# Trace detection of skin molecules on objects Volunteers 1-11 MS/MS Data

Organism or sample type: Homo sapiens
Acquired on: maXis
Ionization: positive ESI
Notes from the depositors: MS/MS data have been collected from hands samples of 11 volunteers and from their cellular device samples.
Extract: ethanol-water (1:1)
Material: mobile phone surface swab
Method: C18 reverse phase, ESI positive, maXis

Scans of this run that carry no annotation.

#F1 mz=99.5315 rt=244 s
# LARGE
97.0259
# MEDIUM
81.0041

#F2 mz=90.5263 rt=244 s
# LARGE
88.0227; 79.0177
# MEDIUM
90.5267; 79.5163; 88.5207

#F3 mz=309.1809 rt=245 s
# LARGE
309.1790
# MEDIUM
307.1532; 249.0645; 296.8753; 178.0709; 146.1066; 189.1186; 265.1093
# SMALL
217.1594; 181.1575

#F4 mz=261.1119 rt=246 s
# LARGE
261.1118; 245.1970; 251.0869
# MEDIUM
162.0164; 250.1360; 188.1325; 257.0594; 243.2327; 147.1229; 241.1527

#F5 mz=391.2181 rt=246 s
# LARGE
389.2322; 217.1301; 389.1904; 181.0424; 189.7811; 275.2101
# MEDIUM
99.0444; 331.2234; 359.2134; 217.1507

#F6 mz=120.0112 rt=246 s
# LARGE
120.0107; 78.9833
# MEDIUM
96.9946

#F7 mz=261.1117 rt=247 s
# LARGE
261.1084
# MEDIUM
158.0414; 231.8218; 139.1149; 201.1612; 217.1039; 113.0564; 243.1428; 259.2645; 231.0351

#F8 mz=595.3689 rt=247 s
# LARGE
309.1795; 593.3371
# MEDIUM
310.1877; 322.0934; 175.0793; 245.1410; 273.1618; 561.9472; 266.1272; 137.0559

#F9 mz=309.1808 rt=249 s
# LARGE
309.1780
# MEDIUM
163.9945; 275.0880; 153.0901; 223.0221; 307.1511; 297.1495; 285.1070; 291.1292; 289.1169

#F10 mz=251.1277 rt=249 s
# LARGE
251.1289
# MEDIUM
166.0922; 238.0970; 202.0591; 217.1213; 173.0535; 79.9674; 101.0976; 235.1463; 171.1228

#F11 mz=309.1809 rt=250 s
# LARGE
309.1787
# MEDIUM
291.2025; 307.1455; 202.1013; 276.2897; 245.1282; 252.0519; 111.0813; 245.1645; 292.1580

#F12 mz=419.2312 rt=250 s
# LARGE
213.1129; 231.1223; 157.0906; 227.1277; 201.1163; 181.0556; 401.2152; 101.0624; 401.2531; 270.1489
